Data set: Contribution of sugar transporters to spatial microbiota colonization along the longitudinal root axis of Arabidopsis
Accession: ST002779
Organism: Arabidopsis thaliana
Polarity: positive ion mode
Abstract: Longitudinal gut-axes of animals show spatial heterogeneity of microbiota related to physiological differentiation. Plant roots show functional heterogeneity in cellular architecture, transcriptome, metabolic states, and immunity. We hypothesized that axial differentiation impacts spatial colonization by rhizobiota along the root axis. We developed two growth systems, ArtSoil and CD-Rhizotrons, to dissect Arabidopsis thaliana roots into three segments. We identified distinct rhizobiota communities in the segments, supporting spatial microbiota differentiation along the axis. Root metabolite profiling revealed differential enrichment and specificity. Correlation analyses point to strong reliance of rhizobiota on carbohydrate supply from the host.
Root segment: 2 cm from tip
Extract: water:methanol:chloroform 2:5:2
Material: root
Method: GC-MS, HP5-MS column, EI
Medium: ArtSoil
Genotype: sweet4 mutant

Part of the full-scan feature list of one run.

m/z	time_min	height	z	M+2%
120.0	6.99	2.0e3	-	-
141.0	6.99	1.8e3	-	-
196.0	6.99	1.5e3	-	-
156.0	7.00	3.8e3	-	-
102.0	7.00	2.6e3	-	-
219.0	7.00	2.5e3	-	-
190.0	7.01	3.8e3	-	-
175.0	7.01	2.0e3	-	-
173.0	7.01	3.2e3	1	-
145.0	7.01	2.7e3	-	-
95.0	7.03	1.6e3	-	-
125.0	7.04	4.7e3	-	-
169.0	7.04	3.1e3	-	-
225.0	7.04	3.4e3	-	-
221.0	7.04	2.0e3	-	-
204.9	7.04	1.7e3	-	-
150.0	7.07	6.3e3	-	-
151.0	7.08	2.2e3	-	-
92.0	7.08	1.9e3	-	-
122.0	7.08	1.9e3	1	-
128.0	7.12	2.8e3	-	-
176.0	7.13	1.6e4	-	-
113.0	7.13	8.9e3	-	-
151.0	7.13	8.7e3	-	-
129.0	7.13	5.7e3	-	-
143.0	7.13	5.7e3	-	-
84.1	7.13	4.0e3	-	-
164.0	7.13	1.5e4	-	-
85.1	7.13	1.1e4	-	-
99.1	7.13	1.1e4	-	-
189.1	7.13	8.6e3	-	-
114.0	7.13	8.2e3	-	-
165.0	7.13	6.0e3	1	-
137.0	7.13	2.6e3	-	-
178.0	7.13	1.7e3	-	-
177.0	7.14	5.8e3	-	-
250.9	7.15	1.6e3	1	-
81.0	7.16	5.4e3	-	-
111.0	7.16	4.0e3	-	-
142.0	7.17	1.1e4	-	-
